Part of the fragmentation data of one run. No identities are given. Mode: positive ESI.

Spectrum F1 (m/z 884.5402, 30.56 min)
MZ: 624.566 699.625 751.800 796.630 797.532 798.494 799.498 821.241 824.594 825.429 848.603 852.675 866.520 867.543
Int.: 3.2 19.3 3.9 4.2 100.0 4.3 3.4 3.5 3.6 3.1 6.7 5.6 24.9 3.7

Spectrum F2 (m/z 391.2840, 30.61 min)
MZ: 71.102 113.097 148.949 166.951 233.040 260.961 279.090 289.147 373.264
Int.: 14.8 35.7 100.0 19.8 5.3 28.0 91.7 3.8 4.9

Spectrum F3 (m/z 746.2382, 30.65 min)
MZ: 184.076 237.054 281.099 311.174 355.060 371.058 373.128 387.206 429.076 445.077 605.554 621.588 647.546 651.241 683.120 727.658 728.551 729.452
Int.: 33.1 68.0 5.1 10.2 100.0 82.9 7.7 8.0 24.5 6.8 27.2 4.8 15.6 10.7 46.9 11.8 30.5 12.8

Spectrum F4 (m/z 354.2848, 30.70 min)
MZ: 103.043 175.048 266.954 309.276 336.287 337.220
Int.: 100.0 75.0 10.4 3.2 9.0 38.8

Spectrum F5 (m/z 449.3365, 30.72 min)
MZ: 290.108 291.237 309.294 361.371 375.296 386.322 389.367 390.331 391.414 393.077 403.330 404.250 405.390 413.427 417.457 431.428 432.243 433.206
Int.: 9.9 14.3 9.9 8.5 9.0 9.1 31.6 10.6 14.2 21.7 16.4 63.3 7.6 17.0 11.7 100.0 37.2 30.1

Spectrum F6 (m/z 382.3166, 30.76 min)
MZ: 103.054 175.041 321.118 322.184 323.164 324.233 337.135 338.013 341.171 346.318 364.192 365.256
Int.: 100.0 51.5 3.6 11.6 38.6 3.1 32.1 4.4 28.5 5.3 34.4 10.6

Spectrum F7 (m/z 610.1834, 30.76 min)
MZ: 149.045 167.055 221.084 239.095 266.999 281.051 285.010 299.062 344.977 355.070 400.984 415.037 418.995
Int.: 17.8 3.4 28.4 13.1 4.8 14.5 29.4 19.8 5.0 100.0 11.2 9.5 6.9

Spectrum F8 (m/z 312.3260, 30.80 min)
MZ: 153.874 183.109 195.074 227.126 239.187 240.118 252.145 253.195 254.231 256.158 267.159 269.999 276.262 277.346 284.351 294.260 295.233 312.329
Int.: 4.9 7.7 3.7 6.2 8.7 6.2 13.2 3.7 5.8 4.4 22.5 5.7 11.0 5.5 7.7 69.3 22.3 100.0

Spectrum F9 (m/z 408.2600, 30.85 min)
MZ: 98.983 111.114 113.042 115.055 123.143 277.313 278.219 295.103 296.191 334.252 337.092 345.198 348.232 363.256 367.307 372.254 390.271 391.239
Int.: 6.0 7.3 9.7 5.7 17.0 5.6 20.3 13.6 17.0 6.5 7.4 38.8 13.3 100.0 5.6 6.0 69.0 8.4

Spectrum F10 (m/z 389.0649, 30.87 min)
MZ: 148.999 184.162 259.069 279.255 293.212 309.154 313.336 326.213 329.187 331.089 333.137 344.102 346.380 347.345 353.278 370.437 371.255 372.230
Int.: 8.8 5.6 5.2 11.1 5.6 5.4 8.3 20.3 27.9 6.6 7.7 44.6 9.1 6.0 5.6 13.3 100.0 20.1

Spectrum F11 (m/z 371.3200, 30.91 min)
MZ: 111.021 128.977 147.011 195.019 241.109 259.131 259.743 328.990 353.088 355.076
Int.: 5.4 28.2 25.7 5.8 32.8 100.0 4.9 21.4 5.1 9.5

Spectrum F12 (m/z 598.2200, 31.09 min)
MZ: 371.054 372.093 373.091 505.100 520.329 521.135
Int.: 11.8 8.6 28.8 6.5 9.3 100.0

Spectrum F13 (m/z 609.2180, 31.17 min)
MZ: 355.132 387.147 415.266 427.182 454.355 481.394 521.273 545.559 546.461 548.926 549.587 551.379 563.563 564.577 590.594 591.498 592.503 593.333
Int.: 23.3 9.9 16.7 9.5 15.7 9.7 9.6 16.6 11.1 9.3 38.3 18.9 59.0 38.0 46.7 100.0 41.0 22.2

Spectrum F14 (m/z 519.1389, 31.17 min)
MZ: 147.066 149.045 167.055 221.084 223.063 225.041 239.096 281.051 299.062 326.965 341.019 344.976 359.027 415.037
Int.: 6.2 68.7 14.3 15.2 7.8 4.6 4.3 86.9 100.0 13.2 13.4 34.1 12.4 18.5

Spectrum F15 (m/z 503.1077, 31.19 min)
MZ: 147.065 149.045 167.055 221.084 239.094 281.051 299.062 326.965 341.018 344.976 359.028 415.036
Int.: 7.8 100.0 21.7 20.2 8.9 62.1 75.5 14.3 13.2 47.6 20.7 38.8

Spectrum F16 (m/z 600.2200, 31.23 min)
MZ: 372.106 373.029 374.038 375.062 507.080 522.197 523.119
Int.: 3.8 19.2 10.5 18.2 5.6 12.8 100.0

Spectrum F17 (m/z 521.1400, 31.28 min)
MZ: 281.025 282.028 283.023 502.449 503.449 505.104
Int.: 22.7 11.1 29.3 5.0 4.1 100.0

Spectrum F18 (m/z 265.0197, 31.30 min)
MZ: 135.170 137.141 149.075 163.193 167.159 169.163 177.137 191.158 193.151 205.198 205.901 207.056 209.152 219.233 223.284 229.261 237.262 247.222
Int.: 5.0 3.5 10.7 3.4 7.7 4.3 6.9 6.7 6.9 10.8 7.8 19.3 7.3 4.9 13.2 9.8 6.6 100.0

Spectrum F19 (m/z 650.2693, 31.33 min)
MZ: 184.067 239.155 371.226 465.413 477.059 519.063 555.102 569.334 573.404 587.548 590.051 592.326 593.479 605.533 615.069 631.697 632.543 633.471
Int.: 33.3 26.0 40.2 35.0 21.5 70.7 46.1 19.1 22.1 32.8 21.4 39.3 19.4 100.0 24.1 95.6 89.4 45.7

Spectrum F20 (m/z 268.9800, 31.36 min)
MZ: 93.108 109.142 123.065 135.129 157.097 161.157 163.057 173.144 175.196 177.220 185.092 187.084 189.217 199.216 213.132 227.229 233.230 251.188
Int.: 8.3 5.1 10.5 5.0 5.3 4.9 8.0 5.8 9.6 8.7 5.1 10.0 11.1 6.3 27.4 14.2 17.7 100.0

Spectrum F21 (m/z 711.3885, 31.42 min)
MZ: 348.242 397.179 526.368 570.612 581.250 587.490 612.915 613.635 617.537 623.558 651.589 653.349 654.045 655.490 666.531 676.274 693.502 694.409
Int.: 11.5 11.1 9.6 19.5 9.5 10.6 9.7 17.5 9.9 11.6 25.0 100.0 8.9 9.5 11.2 13.7 67.7 11.9

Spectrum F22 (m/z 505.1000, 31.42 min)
MZ: 149.045 150.044 151.041 167.055 221.084 239.094 281.051 282.052 283.048 299.062 300.063 301.058 328.964 344.975 345.975 346.974 361.025 417.034
Int.: 100.0 13.3 26.0 19.0 10.7 7.0 24.8 11.4 31.6 34.1 11.3 43.6 8.1 14.0 7.6 35.1 9.4 10.8

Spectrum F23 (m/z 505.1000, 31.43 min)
MZ: 221.060 221.998 223.032 281.025 282.026 283.030 301.113 341.131 341.986 343.011 407.301 415.065 416.115 417.043 447.185 460.355 487.379 489.032
Int.: 10.6 5.7 9.0 65.1 32.5 100.0 3.2 6.3 4.8 13.8 3.2 6.3 8.7 50.4 3.5 5.7 8.0 17.1

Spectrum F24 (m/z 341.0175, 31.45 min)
MZ: 95.089 113.099 137.099 183.116 211.161 253.126 267.126 281.299 285.221 295.194 296.199 297.246 305.291 322.384 323.267 324.294 325.092 326.042
Int.: 11.7 16.7 11.3 11.7 14.2 22.8 27.7 56.2 29.0 11.8 17.1 10.2 13.4 27.2 100.0 16.9 54.0 25.0

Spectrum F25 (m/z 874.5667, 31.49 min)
MZ: 184.024 575.698 577.532 590.382 601.600 689.612 702.474 756.625 787.538 806.685 814.743 815.592 816.735 824.793 838.648 842.715 856.641 857.896
Int.: 5.3 13.1 15.9 9.1 7.5 100.0 7.8 28.1 25.7 5.7 7.0 7.5 5.7 11.9 8.2 13.9 74.4 18.5

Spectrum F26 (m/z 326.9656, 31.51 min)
MZ: 174.990 197.149 239.196 250.969 251.740 253.308 267.265 282.199 285.212 309.202
Int.: 8.1 3.1 4.3 100.0 3.4 4.3 8.6 3.2 3.5 14.2

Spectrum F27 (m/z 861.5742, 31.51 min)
MZ: 107.049 120.966 163.112 184.073 185.077 207.998 213.091 219.174 380.182 381.724 486.221 498.223 592.264 654.551 676.526 774.494 817.066 861.584
Int.: 49.3 6.0 87.3 25.6 3.4 31.2 11.1 100.0 9.1 3.7 22.9 21.0 24.9 5.0 5.4 4.1 4.1 16.2

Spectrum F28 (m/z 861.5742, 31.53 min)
MZ: 219.157 486.258 498.231 524.376 592.264 601.476 648.320 676.518 774.611 787.648 843.575
Int.: 5.5 5.8 11.2 3.4 100.0 3.5 16.1 13.9 6.3 3.2 12.2

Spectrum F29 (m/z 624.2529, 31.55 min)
MZ: 221.019 295.083 356.073 369.201 439.317 459.107 483.413 519.302 561.556 564.168 565.607 566.450 579.484 581.588 588.463 605.529 606.361 607.312
Int.: 30.2 16.3 12.6 12.8 72.6 21.5 23.9 35.7 48.0 19.0 13.4 21.1 39.8 13.1 14.4 41.6 100.0 52.7

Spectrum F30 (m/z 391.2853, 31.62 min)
MZ: 113.089 148.960 166.957 261.011 279.105
Int.: 35.0 100.0 20.7 22.6 93.7

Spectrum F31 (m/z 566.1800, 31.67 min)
MZ: 100.112 104.107 184.073 223.062 274.176 281.049 548.408
Int.: 3.5 48.1 100.0 3.0 3.4 3.3 15.3

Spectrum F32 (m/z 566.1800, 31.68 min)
MZ: 184.006 222.974 280.956 297.099 298.947 371.095 372.136 503.302 506.424 507.389 519.471 521.028 548.278 549.305
Int.: 11.5 7.6 12.4 8.0 10.2 3.5 10.1 9.8 3.5 3.2 3.5 100.0 67.3 3.6

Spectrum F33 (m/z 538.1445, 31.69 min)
MZ: 104.107 149.045 151.042 167.055 184.073 221.084 281.051 282.051 283.048 299.062 300.062 301.059 344.975 345.976 346.974 361.026 417.035 419.852
Int.: 97.4 100.0 25.8 22.0 45.2 14.6 62.4 30.6 73.7 77.9 38.0 86.8 20.3 15.9 46.4 15.2 29.3 31.0

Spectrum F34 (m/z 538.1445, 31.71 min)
MZ: 281.084 282.064 283.025 493.478 505.062 519.705 520.544 521.185
Int.: 7.2 3.4 9.1 3.8 30.9 3.8 11.6 100.0

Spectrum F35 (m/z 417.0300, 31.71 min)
MZ: 124.160 155.151 156.135 328.963 344.976 345.976 346.974 371.002 417.035
Int.: 3.1 3.8 3.1 20.7 17.1 10.4 82.4 3.0 100.0

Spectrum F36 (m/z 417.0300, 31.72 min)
MZ: 235.216 269.281 297.294 327.082 327.956 328.933 343.210 353.364 354.427 359.069 361.079 371.256 372.318 381.241 398.427 399.386 400.176 401.042
Int.: 7.9 7.6 7.7 11.3 13.6 100.0 13.5 13.5 17.7 10.7 15.8 78.8 97.8 12.5 10.7 61.7 20.2 23.6

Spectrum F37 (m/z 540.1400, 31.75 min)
MZ: 281.117 283.066 327.199 423.462 435.302 477.515 479.209 482.219 494.653 495.465 507.123 521.639 523.041
Int.: 3.4 7.9 3.7 3.1 3.1 17.3 4.9 8.3 5.8 10.3 12.4 9.0 100.0

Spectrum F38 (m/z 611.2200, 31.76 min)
MZ: 149.045 221.084 222.085 225.043 239.095 281.049 282.052 285.010 286.010 299.063 300.061 345.978 355.070 356.070 400.978 401.984 416.042 419.998
Int.: 15.1 21.9 16.0 5.3 12.5 12.1 10.2 30.6 18.4 16.7 11.8 7.0 80.1 100.0 5.7 12.1 8.1 6.4

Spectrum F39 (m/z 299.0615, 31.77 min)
MZ: 109.100 110.097 151.023 167.019 211.058 211.153 217.107 235.118 238.774 249.038
Int.: 32.8 28.9 40.0 45.0 54.3 31.1 100.0 83.7 34.2 48.0

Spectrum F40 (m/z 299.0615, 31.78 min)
MZ: 162.989 187.120 199.136 210.771 217.100 221.070 225.173 239.229 240.978 253.207 254.268 256.130 257.140 263.189 280.268 281.143 282.210 283.029
Int.: 7.5 9.7 39.4 7.8 29.1 12.5 10.4 42.3 17.0 20.4 11.4 10.8 21.1 41.3 8.7 100.0 10.5 84.2

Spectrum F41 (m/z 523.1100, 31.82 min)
MZ: 223.061 223.942 225.026 281.022 282.035 282.964 296.984 298.144 299.038 299.980 300.972 459.465 460.389 477.384 504.383 505.233 506.220 507.195
Int.: 38.9 15.0 20.7 58.2 36.2 75.8 23.4 18.1 51.7 15.2 35.1 13.4 26.1 17.0 60.2 100.0 14.6 40.0

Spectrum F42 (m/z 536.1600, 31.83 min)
MZ: 147.065 149.045 167.055 221.084 223.063 239.095 281.051 297.082 299.062 326.966 341.018 344.976 359.028 415.036 503.107
Int.: 3.9 48.6 9.6 11.5 9.2 6.2 80.5 3.0 100.0 5.5 10.4 16.3 15.7 56.9 6.7

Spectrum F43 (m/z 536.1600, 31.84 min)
MZ: 280.974 503.093 519.062
Int.: 22.4 32.7 100.0

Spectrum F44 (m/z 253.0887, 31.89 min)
MZ: 59.078 99.124 100.128 125.104 169.037 171.112 175.057 177.173 179.074 192.962 194.980 197.099 207.115 211.002 217.105 225.166 235.136 236.214
Int.: 44.4 3.3 4.2 5.7 6.3 3.3 6.6 4.2 6.4 17.1 58.5 17.2 12.9 93.3 19.5 5.1 100.0 7.7

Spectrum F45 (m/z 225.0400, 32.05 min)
MZ: 165.063 179.048 183.049 189.166 197.061 207.085 208.961 211.009
Int.: 5.5 4.3 14.8 8.3 4.7 42.9 100.0 3.5

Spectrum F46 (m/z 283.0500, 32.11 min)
MZ: 105.000 109.117 123.080 165.195 177.159 205.189 209.127 223.126 225.171 227.061 237.108 247.270 265.176 266.150 267.020
Int.: 3.1 3.5 5.0 3.4 7.7 3.2 3.8 4.1 5.6 12.0 9.1 18.3 100.0 7.2 34.0

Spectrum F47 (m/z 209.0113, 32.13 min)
MZ: 99.070 123.145 135.092 149.093 151.102 153.148 163.162 165.166 167.096 167.947 173.171 181.139 191.085 193.060 194.938
Int.: 5.4 4.2 7.3 13.5 9.4 5.1 12.8 5.4 9.4 4.3 6.0 14.1 92.9 100.0 3.1

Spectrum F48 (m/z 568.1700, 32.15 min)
MZ: 224.096 299.126 301.034 345.079 355.242 371.154 393.308 404.073 490.811 504.504 505.255 519.184 520.003 522.935 523.647 532.340 549.490 551.200
Int.: 8.0 4.3 5.8 6.3 4.8 20.6 4.4 3.9 4.8 8.4 20.1 50.7 3.6 100.0 9.8 3.8 3.9 3.6

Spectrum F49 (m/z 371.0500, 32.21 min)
MZ: 128.981 146.977 194.936 241.050 259.103 294.958 310.971 313.063 325.282 326.263 328.977 353.166 354.206 355.060 355.937
Int.: 18.5 14.1 21.4 16.6 55.4 9.2 9.3 3.1 3.5 4.4 94.6 22.3 4.4 100.0 3.3

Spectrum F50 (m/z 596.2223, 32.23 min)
MZ: 355.167 371.083 455.418 503.133 519.131 533.553 550.455 551.485 578.526 579.502
Int.: 3.4 35.9 4.0 6.7 100.0 6.2 3.8 4.8 5.2 41.1

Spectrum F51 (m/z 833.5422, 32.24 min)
MZ: 95.085 149.045 163.111 184.073 185.077 195.102 207.997 219.174 221.083 225.042 281.051 282.049 299.062 300.060 355.070 356.069 359.028 746.478
Int.: 10.2 19.7 8.1 100.0 7.7 11.3 15.9 84.5 17.5 7.5 13.7 7.7 18.6 9.3 27.9 28.2 14.0 34.7

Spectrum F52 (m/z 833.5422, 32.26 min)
MZ: 219.132 281.109 355.081 356.139 357.118 627.725 648.698 649.682 683.509 704.248 736.629 746.603 747.570 770.608 774.714 801.620 815.653 816.542
Int.: 10.8 8.4 42.3 19.4 9.1 8.3 59.9 40.1 15.5 12.0 10.3 28.1 100.0 14.6 13.0 9.4 20.5 11.0

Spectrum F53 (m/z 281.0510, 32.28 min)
MZ: 105.016 109.055 137.124 197.064 199.254 205.070 207.105 211.070 221.089 221.993 223.240 225.155 235.267 238.194 239.257 245.183 262.279 263.134
Int.: 8.8 6.9 6.6 7.4 8.3 7.8 6.1 5.0 55.0 12.3 5.8 6.7 9.0 4.4 5.3 27.6 5.7 100.0

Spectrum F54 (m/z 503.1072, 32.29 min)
MZ: 147.065 149.045 167.055 221.084 236.091 239.095 281.051 299.062 326.966 341.017 344.976 359.028 415.037
Int.: 7.7 100.0 19.6 22.8 5.7 8.5 77.0 99.3 12.3 11.6 45.8 21.1 42.1

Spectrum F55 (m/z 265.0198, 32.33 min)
MZ: 123.103 125.103 132.993 149.070 153.069 175.155 191.159 195.208 205.145 207.136 209.117 219.223 221.219 223.070 229.156 246.248 247.152 248.058
Int.: 4.4 9.8 3.1 7.6 4.3 3.3 4.3 3.3 14.2 6.2 6.8 7.0 3.3 6.2 12.8 3.9 100.0 4.7

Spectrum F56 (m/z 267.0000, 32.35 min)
MZ: 123.115 137.010 153.195 155.018 161.203 169.131 179.131 185.075 193.077 195.190 206.051 209.189 211.174 221.216 225.175 231.186 239.257 249.172
Int.: 11.0 6.7 5.7 6.4 4.7 14.8 8.0 4.3 7.0 4.8 4.8 12.3 24.9 5.4 12.7 19.1 13.2 100.0

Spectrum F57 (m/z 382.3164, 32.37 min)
MZ: 103.040 175.039 322.283 337.156 340.299 346.419 364.258 365.254
Int.: 100.0 70.3 5.3 28.4 3.5 5.9 25.0 7.9

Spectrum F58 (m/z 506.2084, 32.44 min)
MZ: 155.053 281.145 282.088 283.059 283.986 341.312 342.370 371.086 395.364 417.128 418.258 443.349 446.408 461.318 487.557 488.407 489.469 490.104
Int.: 14.1 8.5 24.1 37.2 30.0 35.1 20.2 53.3 6.7 7.4 11.3 16.9 8.0 100.0 20.7 55.4 11.6 59.9

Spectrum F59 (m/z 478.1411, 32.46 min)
MZ: 127.098 237.042 348.256 371.153 381.305 415.327 418.062 420.149 429.087 433.343 442.351 459.470 460.439 461.177
Int.: 5.4 100.0 4.2 16.7 3.9 6.0 4.3 5.6 19.8 39.6 4.3 13.8 41.3 35.9

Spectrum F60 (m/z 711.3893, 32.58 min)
MZ: 526.487 571.398 587.612 612.607 613.522 648.426 653.376 666.704 681.091 693.425 694.057
Int.: 7.6 8.4 6.5 3.1 7.9 5.3 100.0 7.1 3.1 19.0 4.0

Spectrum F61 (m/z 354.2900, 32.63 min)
MZ: 103.026 175.046 266.952 309.285 336.289 337.229
Int.: 100.0 73.7 20.3 7.0 10.3 32.1

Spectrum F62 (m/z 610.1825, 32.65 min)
MZ: 149.045 167.055 221.084 225.043 239.095 266.999 281.051 285.009 299.061 344.975 355.069 400.984 415.036 418.995
Int.: 20.3 3.7 32.8 3.2 15.1 5.8 14.2 39.3 21.7 6.8 100.0 14.2 8.8 7.0

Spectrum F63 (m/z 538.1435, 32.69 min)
MZ: 104.107 149.045 151.041 184.074 223.064 225.045 281.051 282.052 283.048 299.062 300.060 301.059 345.980 346.973 361.025 415.039 417.034 419.854
Int.: 100.0 36.7 9.6 18.8 45.1 11.0 43.3 13.1 30.3 47.1 17.9 37.2 7.0 10.8 8.8 7.6 42.1 14.4

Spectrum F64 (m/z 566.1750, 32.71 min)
MZ: 222.993 281.037 297.138 299.120 300.207 369.361 371.034 372.095 392.262 463.464 503.245 508.328 520.606 521.307 525.406 547.489 548.355 549.733
Int.: 10.8 32.2 25.1 34.6 7.7 9.2 13.5 22.9 9.7 7.4 36.4 8.1 22.7 82.5 7.3 32.7 100.0 7.7

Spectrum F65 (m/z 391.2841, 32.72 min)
MZ: 113.083 148.971 167.024 261.197 279.159 373.289
Int.: 36.8 98.2 22.0 18.2 100.0 5.9

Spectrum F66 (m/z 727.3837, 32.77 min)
MZ: 586.490 607.697 629.639 653.761 654.469 664.594 667.240 668.455 669.370 670.353 671.450 682.542 708.938 709.667
Int.: 3.3 5.3 22.0 7.1 34.0 3.1 3.1 5.3 100.0 4.6 8.1 3.4 5.2 10.1

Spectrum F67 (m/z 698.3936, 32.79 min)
MZ: 184.049 307.155 311.328 500.469 557.559 571.482 600.650 608.066 617.490 624.522 635.518 638.392 640.007 640.805 653.424 654.608 680.506 681.399
Int.: 40.2 14.2 17.2 16.5 19.5 17.8 48.5 30.0 22.8 24.2 29.6 26.2 29.2 26.9 55.8 21.0 100.0 48.4

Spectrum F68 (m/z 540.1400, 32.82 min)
MZ: 281.094 283.042 299.091 301.156 459.512 477.377 494.563 495.441 504.993 507.097 521.173 522.464 523.167
Int.: 3.9 6.2 7.7 4.1 3.1 11.1 3.7 8.7 5.3 5.3 3.2 28.1 100.0

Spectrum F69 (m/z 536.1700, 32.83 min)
MZ: 147.066 149.045 167.055 221.084 223.063 239.095 281.051 297.082 299.062 326.965 341.018 344.976 359.029 415.037 503.109
Int.: 3.6 49.4 9.4 12.6 11.0 6.5 81.8 3.0 100.0 4.2 10.5 17.0 16.1 60.8 6.1

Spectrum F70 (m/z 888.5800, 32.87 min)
MZ: 361.231 385.225 485.359 486.260 505.222 509.247 510.310 604.217 615.460 628.582 703.710 801.642 807.501 825.333 829.568 843.564 870.771 871.617
Int.: 69.6 100.0 6.2 6.5 21.2 18.8 10.8 7.3 5.5 6.8 46.8 16.7 6.7 10.7 5.6 17.3 25.1 21.2

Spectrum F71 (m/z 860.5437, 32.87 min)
MZ: 120.966 184.073 207.998 230.266 242.179 283.911 341.304 481.962 615.919 646.991 653.542 663.718 665.101 673.515 675.526 677.077 708.194 773.505
Int.: 12.3 39.1 100.0 3.8 4.2 4.4 5.8 4.2 4.3 6.2 19.6 4.6 4.4 4.4 27.1 3.9 3.9 29.4

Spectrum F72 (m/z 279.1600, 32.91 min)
MZ: 148.907 166.983 204.981 223.101 243.249 261.166
Int.: 18.8 9.3 100.0 3.6 4.3 26.1

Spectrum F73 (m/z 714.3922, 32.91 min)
MZ: 181.026 184.074 283.109 313.120 369.182 557.205 613.268 669.331
Int.: 3.5 3.7 4.7 11.8 58.8 36.6 100.0 95.6

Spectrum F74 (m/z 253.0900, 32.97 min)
MZ: 97.126 123.055 135.145 137.044 141.169 155.113 169.091 177.083 179.146 193.089 194.958 197.057 207.119 210.958 217.233 225.223 235.137 236.067
Int.: 4.9 5.8 4.3 6.9 5.8 4.1 7.6 4.5 5.2 14.3 52.4 7.8 7.6 77.7 15.1 7.1 100.0 4.9

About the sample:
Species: Mus musculus
Instrument: LTQ Orbitrap Velos
Study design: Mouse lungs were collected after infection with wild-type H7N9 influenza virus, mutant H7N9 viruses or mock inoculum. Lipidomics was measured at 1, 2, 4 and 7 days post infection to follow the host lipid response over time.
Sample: material: lung; time: 2 days; method: lipidomics LC-MS/MS positive mode, LTQ Orbitrap Velos
Study: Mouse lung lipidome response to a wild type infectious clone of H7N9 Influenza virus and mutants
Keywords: omics, lipidomics, H7N9
